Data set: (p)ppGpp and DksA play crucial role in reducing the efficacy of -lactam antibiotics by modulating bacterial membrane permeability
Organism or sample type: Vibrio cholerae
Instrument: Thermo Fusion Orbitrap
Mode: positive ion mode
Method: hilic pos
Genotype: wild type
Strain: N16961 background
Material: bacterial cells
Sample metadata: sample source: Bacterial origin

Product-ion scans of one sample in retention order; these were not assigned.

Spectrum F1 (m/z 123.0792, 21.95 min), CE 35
{65.021|26 / 69.980|32 / 80.050|100 / 82.053|49}

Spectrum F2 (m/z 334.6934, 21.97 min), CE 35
{70.800|4 / 85.360|4 / 86.589|4 / 87.384|3 / 112.896|100 / 117.525|4 / 146.072|3 / 170.532|4 / 183.889|3 / 256.580|3}

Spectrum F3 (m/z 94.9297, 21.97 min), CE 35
{52.993|18 / 53.998|100 / 54.034|33 / 94.930|41}

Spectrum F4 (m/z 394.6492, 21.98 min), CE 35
{56.926|7 / 112.896|100 / 114.894|28 / 114.960|7 / 127.017|8 / 215.035|7 / 246.786|9 / 249.092|7 / 284.212|8 / 377.265|14}

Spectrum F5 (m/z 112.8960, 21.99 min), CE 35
{71.968|13 / 84.081|18 / 91.021|14 / 112.896|100}

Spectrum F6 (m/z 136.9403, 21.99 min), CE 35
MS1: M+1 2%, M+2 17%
{81.070|100 / 95.086|41}

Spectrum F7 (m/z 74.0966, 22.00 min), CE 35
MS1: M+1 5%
{74.060|4 / 74.097|100}

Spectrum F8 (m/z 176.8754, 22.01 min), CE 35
{56.922|38 / 90.102|34 / 94.882|34 / 149.976|40 / 149.993|45 / 150.001|37 / 176.876|100}

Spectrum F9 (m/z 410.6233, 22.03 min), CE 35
{56.909|5 / 76.976|6 / 112.896|100 / 114.893|26 / 158.869|5 / 190.134|6 / 235.080|5 / 262.759|13 / 350.889|7}

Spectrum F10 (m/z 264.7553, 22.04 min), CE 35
{112.896|61 / 114.893|100 / 181.069|9 / 200.062|9}

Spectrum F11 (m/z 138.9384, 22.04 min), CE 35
{69.034|100 / 94.930|32 / 95.949|26 / 125.109|34}

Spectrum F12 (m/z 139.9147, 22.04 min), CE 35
{53.814|57 / 66.250|52 / 69.034|100 / 78.192|48 / 84.520|51 / 99.838|52 / 101.863|46 / 102.307|55 / 128.379|55}

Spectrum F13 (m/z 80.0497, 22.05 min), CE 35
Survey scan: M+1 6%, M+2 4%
{53.039|1 / 80.050|100}

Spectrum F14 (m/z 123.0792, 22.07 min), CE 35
{55.914|24 / 80.050|96 / 82.053|100 / 93.005|26}

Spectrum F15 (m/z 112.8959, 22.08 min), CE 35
{50.044|10 / 52.938|11 / 62.032|12 / 95.872|11 / 103.130|13 / 112.896|100}

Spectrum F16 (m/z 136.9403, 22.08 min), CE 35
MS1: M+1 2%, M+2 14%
{68.018|49 / 74.078|40 / 81.070|100 / 113.050|62}

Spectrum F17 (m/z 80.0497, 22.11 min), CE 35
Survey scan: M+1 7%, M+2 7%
{53.039|2 / 80.050|100}

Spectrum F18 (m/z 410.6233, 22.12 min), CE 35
{112.896|100 / 114.893|21 / 159.191|7 / 178.184|6 / 262.759|12 / 337.747|7 / 392.143|7}

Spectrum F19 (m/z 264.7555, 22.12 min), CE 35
{78.060|7 / 78.083|8 / 102.102|9 / 103.999|11 / 112.896|58 / 114.893|100 / 116.891|13 / 123.867|10 / 149.195|8}

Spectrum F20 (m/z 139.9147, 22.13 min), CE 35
{52.409|38 / 56.360|37 / 58.852|44 / 67.722|39 / 69.034|100 / 74.838|39 / 100.841|35 / 103.964|44 / 123.290|41}

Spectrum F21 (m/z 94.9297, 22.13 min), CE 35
{53.998|100 / 54.034|34 / 57.993|20 / 58.965|23 / 94.930|32}

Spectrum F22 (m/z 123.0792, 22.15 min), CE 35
{72.934|42 / 80.050|100 / 82.053|94}

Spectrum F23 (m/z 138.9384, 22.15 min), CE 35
{56.763|29 / 69.034|100 / 85.996|29 / 97.613|28 / 110.348|27 / 110.501|27 / 114.807|33}

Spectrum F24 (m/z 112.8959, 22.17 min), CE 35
{59.434|12 / 61.749|12 / 75.585|11 / 78.696|11 / 99.881|10 / 107.674|11 / 112.896|100}

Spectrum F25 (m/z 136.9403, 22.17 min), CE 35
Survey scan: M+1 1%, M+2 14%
{81.070|100 / 104.913|39}

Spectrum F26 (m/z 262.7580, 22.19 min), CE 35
{51.080|4 / 57.070|4 / 59.049|10 / 61.995|4 / 112.845|5 / 112.896|100 / 114.893|53 / 158.849|4}

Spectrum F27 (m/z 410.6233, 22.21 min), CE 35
{50.020|5 / 112.896|100 / 114.894|31 / 121.012|5 / 157.196|5 / 167.159|5 / 176.076|6 / 237.871|5 / 262.116|5 / 292.775|6}

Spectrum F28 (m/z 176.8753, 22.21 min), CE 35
{63.201|42 / 119.606|35 / 127.062|35 / 130.225|32 / 173.547|75 / 176.876|100}

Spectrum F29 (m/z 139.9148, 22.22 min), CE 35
{69.034|100 / 122.007|48}

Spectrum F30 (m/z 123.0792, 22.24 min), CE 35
{52.476|36 / 63.679|33 / 74.449|48 / 80.050|100 / 82.053|71 / 83.626|45}

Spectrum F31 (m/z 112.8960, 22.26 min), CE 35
{50.958|11 / 63.965|11 / 70.065|15 / 84.081|14 / 112.896|100}

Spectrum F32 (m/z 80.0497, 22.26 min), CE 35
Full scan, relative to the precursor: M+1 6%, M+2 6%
{53.039|7 / 80.050|100}

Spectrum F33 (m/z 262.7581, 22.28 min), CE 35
{50.915|4 / 57.070|5 / 59.049|10 / 112.896|100 / 114.894|47 / 123.890|3 / 212.934|4 / 218.872|4 / 249.966|4}

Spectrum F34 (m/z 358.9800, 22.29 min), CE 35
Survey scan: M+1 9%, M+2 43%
{59.990|14 / 68.039|6 / 84.992|6 / 88.022|44 / 89.990|6 / 116.053|100 / 148.190|6 / 156.962|6 / 229.973|18 / 358.981|57}

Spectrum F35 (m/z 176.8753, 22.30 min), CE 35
{64.918|38 / 140.870|47 / 146.174|41 / 176.876|100}

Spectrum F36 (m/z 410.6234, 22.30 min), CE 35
{53.911|7 / 112.896|100 / 114.894|29 / 170.909|6 / 176.006|5 / 262.759|9 / 320.705|6}

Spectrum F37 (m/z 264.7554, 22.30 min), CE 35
{86.928|12 / 112.896|72 / 114.894|100 / 115.048|11 / 116.891|26}

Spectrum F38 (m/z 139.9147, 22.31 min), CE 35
{57.457|86 / 77.132|83 / 85.846|83 / 89.983|82 / 91.489|88 / 96.944|82 / 119.424|84 / 130.192|94 / 130.249|100 / 137.451|91}

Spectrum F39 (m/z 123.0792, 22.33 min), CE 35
{61.922|42 / 61.961|32 / 78.034|46 / 80.050|95 / 82.053|100 / 107.105|35}

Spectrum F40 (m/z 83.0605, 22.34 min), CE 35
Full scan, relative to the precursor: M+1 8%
{59.473|43 / 83.061|100}

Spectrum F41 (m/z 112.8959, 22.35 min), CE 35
{90.090|13 / 110.005|12 / 112.896|100}

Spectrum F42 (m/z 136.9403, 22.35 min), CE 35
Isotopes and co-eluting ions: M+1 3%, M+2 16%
{81.070|100}

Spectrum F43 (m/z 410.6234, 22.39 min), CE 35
{112.896|100 / 114.893|24 / 181.106|5 / 210.814|6 / 262.759|7 / 338.376|6}

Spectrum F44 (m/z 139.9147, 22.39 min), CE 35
{55.253|49 / 69.034|100 / 89.460|57 / 101.527|57 / 117.482|54 / 119.406|49}

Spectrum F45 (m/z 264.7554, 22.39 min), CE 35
{112.896|58 / 114.894|100 / 116.892|14 / 123.014|8 / 145.093|10 / 147.830|10 / 230.249|10}

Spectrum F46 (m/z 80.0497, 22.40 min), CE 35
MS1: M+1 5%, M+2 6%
{53.039|2 / 80.050|100}

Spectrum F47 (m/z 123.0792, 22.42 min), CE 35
{61.055|36 / 80.050|67 / 82.053|100 / 89.016|31}

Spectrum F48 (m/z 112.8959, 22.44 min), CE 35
{70.065|14 / 85.118|10 / 112.896|100}

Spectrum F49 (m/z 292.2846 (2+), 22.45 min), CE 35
{57.070|46 / 59.049|100 / 71.086|54 / 85.102|54 / 99.117|5 / 112.896|5 / 117.092|26 / 135.102|13 / 173.548|6 / 275.259|6}

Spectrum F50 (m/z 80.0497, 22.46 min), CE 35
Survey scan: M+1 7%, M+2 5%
{53.039|2 / 80.050|100}

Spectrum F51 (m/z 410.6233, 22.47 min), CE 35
{67.070|5 / 112.896|100 / 114.894|28 / 153.854|5 / 180.061|6 / 262.758|8 / 273.195|5}

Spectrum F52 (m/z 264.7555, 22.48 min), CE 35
{66.057|10 / 70.880|12 / 76.105|10 / 112.896|76 / 114.894|100 / 116.891|20 / 197.974|11}

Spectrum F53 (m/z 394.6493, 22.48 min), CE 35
{112.896|100 / 114.893|22 / 157.097|6 / 157.171|6 / 158.123|6 / 190.028|7 / 202.162|6 / 236.777|7 / 346.083|7 / 377.263|18}

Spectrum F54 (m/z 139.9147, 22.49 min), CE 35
{69.034|100 / 77.962|59 / 79.066|62 / 92.999|57}

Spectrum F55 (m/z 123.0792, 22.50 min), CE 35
{80.050|100 / 82.053|77}

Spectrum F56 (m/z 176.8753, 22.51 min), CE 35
{50.807|67 / 54.568|63 / 54.610|75 / 57.443|59 / 58.776|58 / 73.629|64 / 95.081|62 / 139.684|58 / 152.526|62 / 176.876|100}

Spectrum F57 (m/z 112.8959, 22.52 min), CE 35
{65.941|11 / 75.041|11 / 112.896|100}

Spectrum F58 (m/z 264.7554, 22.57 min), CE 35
{66.036|8 / 70.935|10 / 71.063|11 / 112.896|71 / 114.894|100 / 116.891|23 / 133.914|11 / 165.844|13 / 214.951|11}

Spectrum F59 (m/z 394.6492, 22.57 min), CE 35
{54.907|6 / 67.075|7 / 112.896|100 / 114.893|31 / 246.785|7 / 284.225|6 / 307.925|8 / 377.264|22}

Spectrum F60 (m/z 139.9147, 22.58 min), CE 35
{50.563|50 / 52.456|52 / 54.648|58 / 69.034|100 / 83.959|52 / 121.637|56 / 122.963|52 / 130.498|61}

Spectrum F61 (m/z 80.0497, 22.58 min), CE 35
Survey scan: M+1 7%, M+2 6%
{53.039|2 / 80.050|100}

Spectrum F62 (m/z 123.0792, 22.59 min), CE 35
{78.008|29 / 80.050|64 / 82.053|100}

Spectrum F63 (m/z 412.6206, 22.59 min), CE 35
{83.952|9 / 106.027|9 / 112.896|100 / 114.894|64 / 233.226|9 / 241.135|9 / 262.759|12 / 270.864|8 / 277.016|8 / 391.023|10}

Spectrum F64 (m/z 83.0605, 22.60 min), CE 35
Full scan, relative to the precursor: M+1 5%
{69.031|48 / 71.929|52 / 83.061|100}

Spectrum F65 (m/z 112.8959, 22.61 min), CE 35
{59.034|10 / 76.898|12 / 87.040|12 / 93.891|11 / 96.966|12 / 102.998|12 / 112.896|100}

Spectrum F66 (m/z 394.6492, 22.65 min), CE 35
{66.093|9 / 73.984|7 / 77.968|7 / 112.896|100 / 114.893|29 / 244.767|8 / 377.264|19 / 378.269|9 / 381.249|7}

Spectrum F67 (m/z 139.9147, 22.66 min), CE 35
{50.131|34 / 58.619|31 / 58.794|28 / 69.034|100 / 89.018|30 / 89.932|36 / 113.817|31 / 119.285|30}

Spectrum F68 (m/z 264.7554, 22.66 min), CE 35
{59.053|8 / 63.887|7 / 64.022|8 / 112.896|54 / 112.900|12 / 114.893|100 / 116.891|17 / 148.924|8 / 221.185|8}

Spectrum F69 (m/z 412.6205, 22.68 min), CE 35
{110.102|8 / 112.896|100 / 114.893|54 / 136.168|8 / 178.837|9 / 247.304|9 / 262.759|12 / 265.279|9 / 292.119|9 / 364.372|8}

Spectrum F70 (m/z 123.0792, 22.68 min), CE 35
{71.032|26 / 80.050|100 / 82.053|81 / 102.914|31 / 107.111|27 / 120.832|30}

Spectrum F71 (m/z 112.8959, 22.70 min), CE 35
{84.081|12 / 94.866|12 / 112.896|100}

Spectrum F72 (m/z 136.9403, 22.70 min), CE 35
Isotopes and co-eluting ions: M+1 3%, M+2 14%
{71.961|59 / 81.070|100 / 95.086|68 / 131.009|53 / 134.079|48}

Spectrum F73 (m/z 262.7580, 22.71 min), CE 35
{59.049|13 / 79.091|3 / 112.896|100 / 114.894|54}

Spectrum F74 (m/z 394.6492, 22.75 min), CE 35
{112.896|100 / 114.893|27 / 125.839|7 / 234.732|6 / 246.785|7 / 270.811|7 / 314.157|7 / 362.353|7 / 377.264|25 / 385.244|8}

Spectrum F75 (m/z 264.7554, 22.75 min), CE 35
{71.940|9 / 76.021|10 / 112.896|73 / 113.060|10 / 114.894|100 / 116.891|19 / 174.073|10 / 189.161|10 / 192.062|9}

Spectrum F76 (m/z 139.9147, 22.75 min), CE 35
{59.965|41 / 69.034|100 / 110.049|44 / 110.940|45}

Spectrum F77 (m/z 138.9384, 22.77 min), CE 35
{56.013|27 / 69.034|100 / 113.129|22}

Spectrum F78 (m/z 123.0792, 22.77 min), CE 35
{80.050|91 / 82.053|100 / 96.045|38 / 113.934|28}

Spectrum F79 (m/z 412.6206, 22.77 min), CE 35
{84.976|8 / 93.120|8 / 112.896|100 / 114.893|63 / 262.759|12 / 337.798|10}

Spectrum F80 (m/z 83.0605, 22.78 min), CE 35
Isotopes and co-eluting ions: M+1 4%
{50.684|97 / 56.608|90 / 62.008|100 / 62.847|92 / 66.489|84 / 69.124|87}

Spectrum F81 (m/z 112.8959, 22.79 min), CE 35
{80.093|12 / 84.081|16 / 111.084|12 / 112.896|100}

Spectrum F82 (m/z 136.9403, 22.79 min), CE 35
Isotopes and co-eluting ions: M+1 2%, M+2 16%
{54.933|42 / 55.052|33 / 79.079|41 / 81.070|100}

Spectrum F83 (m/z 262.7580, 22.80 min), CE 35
{59.049|11 / 73.990|4 / 112.896|100 / 114.894|56 / 191.816|4 / 221.227|4 / 252.953|4}

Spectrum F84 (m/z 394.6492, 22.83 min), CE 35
{112.896|100 / 114.893|19 / 177.222|7 / 194.239|7 / 316.688|6 / 353.983|7 / 363.990|7 / 377.264|15}

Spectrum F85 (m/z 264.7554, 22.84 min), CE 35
{73.938|11 / 81.002|11 / 112.896|82 / 114.893|100 / 116.891|15 / 183.089|10 / 238.148|11}

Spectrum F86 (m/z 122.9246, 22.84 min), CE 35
{80.050|94 / 82.053|100}

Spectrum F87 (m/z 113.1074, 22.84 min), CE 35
{54.018|8 / 82.561|8 / 90.571|10 / 94.543|8 / 104.372|10 / 113.108|100}

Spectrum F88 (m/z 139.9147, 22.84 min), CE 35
{54.658|49 / 69.034|100 / 71.210|41 / 81.455|41 / 98.680|41 / 122.664|49 / 130.614|46}

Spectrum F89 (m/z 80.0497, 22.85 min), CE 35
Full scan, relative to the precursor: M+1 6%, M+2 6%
{53.039|8 / 80.050|100}

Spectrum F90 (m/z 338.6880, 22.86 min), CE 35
{55.972|6 / 89.104|7 / 112.896|100 / 114.894|90 / 116.891|14 / 161.202|6 / 190.888|6 / 269.002|7 / 293.939|7 / 337.088|7}

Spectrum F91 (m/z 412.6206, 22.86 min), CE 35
{52.942|7 / 75.889|8 / 112.896|100 / 114.894|52 / 133.940|8 / 193.188|8 / 223.245|7 / 262.759|9 / 343.301|8}

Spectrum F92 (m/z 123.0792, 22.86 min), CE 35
{80.050|85 / 82.053|100 / 95.060|43}

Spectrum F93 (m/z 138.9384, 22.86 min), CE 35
{56.013|36 / 69.034|100 / 109.036|27}

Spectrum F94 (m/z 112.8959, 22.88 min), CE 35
{53.997|12 / 68.527|12 / 87.358|14 / 112.896|100}

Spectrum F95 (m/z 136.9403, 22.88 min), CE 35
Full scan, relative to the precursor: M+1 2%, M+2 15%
{63.959|45 / 67.054|47 / 81.070|100 / 118.876|42}

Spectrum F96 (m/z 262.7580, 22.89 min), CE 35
{53.935|3 / 57.070|4 / 59.049|8 / 112.896|100 / 112.994|3 / 113.035|4 / 114.893|49}

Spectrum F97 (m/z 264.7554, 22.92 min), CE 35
{56.905|10 / 77.916|8 / 78.034|8 / 112.896|62 / 114.893|100 / 116.892|14}

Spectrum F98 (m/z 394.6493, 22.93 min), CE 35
{112.896|100 / 114.009|7 / 114.893|20 / 189.221|7 / 244.789|9 / 261.807|7 / 351.913|7 / 377.264|23}

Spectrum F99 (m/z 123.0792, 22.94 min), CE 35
{80.050|96 / 82.053|100}

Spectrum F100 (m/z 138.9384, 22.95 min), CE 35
{56.252|27 / 61.816|24 / 62.232|27 / 69.034|100}
